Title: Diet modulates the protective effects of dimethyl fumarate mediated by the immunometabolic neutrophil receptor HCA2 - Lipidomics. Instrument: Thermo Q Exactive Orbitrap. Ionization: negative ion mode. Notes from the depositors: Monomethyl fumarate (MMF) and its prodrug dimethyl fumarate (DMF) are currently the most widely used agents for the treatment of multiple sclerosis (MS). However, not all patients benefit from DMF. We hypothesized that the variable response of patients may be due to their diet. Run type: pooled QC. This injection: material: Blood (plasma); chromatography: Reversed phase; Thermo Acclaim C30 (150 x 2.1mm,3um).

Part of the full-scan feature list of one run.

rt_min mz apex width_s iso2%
11.23 283.2642 1.4e5 26 -
11.23 274.6455 1.1e5 13 -
11.29 2547.6883 3.3e5 16 -
11.29 1830.1001 2.7e5 32 65
11.29 1529.1379 2.2e5 13 -
11.29 2445.7547 1.5e5 22 -
11.33 862.5965 7.5e5 15 -
11.33 2537.7354 7.1e5 22 100
11.33 912.5927 5.9e5 25 -
11.33 850.5627 5.0e5 15 -
11.33 758.5368 2.9e5 12 -
11.33 2616.6833 2.1e5 22 -
11.33 1604.1848 2.1e5 9 -
11.33 1746.1462 1.2e5 12 -
11.39 1649.1603 6.2e5 16 48
11.39 1391.9290 3.5e5 12 -
11.39 2605.7271 3.3e5 16 109
11.39 793.5569 2.4e5 12 -
11.39 2476.7107 1.9e5 12 -
11.39 1644.9609 1.5e5 9 -
11.39 1702.1644 1.3e5 16 -
11.39 2562.7395 1.0e5 16 -
11.44 842.5927 7.9e5 16 -
11.44 1820.1471 6.2e5 22 55
11.44 931.5531 5.1e5 13 -
11.44 902.5171 5.1e5 13 -
11.44 1689.1062 4.4e5 13 -
11.44 1898.0904 1.7e5 19 66
11.44 2674.7092 1.7e5 13 -
11.44 1756.0854 1.6e5 13 -
11.44 1786.1329 1.5e5 16 -
11.44 784.5552 1.2e5 13 -
11.44 779.5631 9.2e4 26 -
11.44 1728.1721 8.1e4 13 -
11.48 854.6469 6.3e5 19 -
11.48 1044.5128 6.3e5 19 24
11.48 1888.1327 3.1e5 19 61
11.48 970.5045 2.0e5 13 -
11.48 888.5529 2.0e5 13 -
11.48 793.6221 1.9e5 16 -
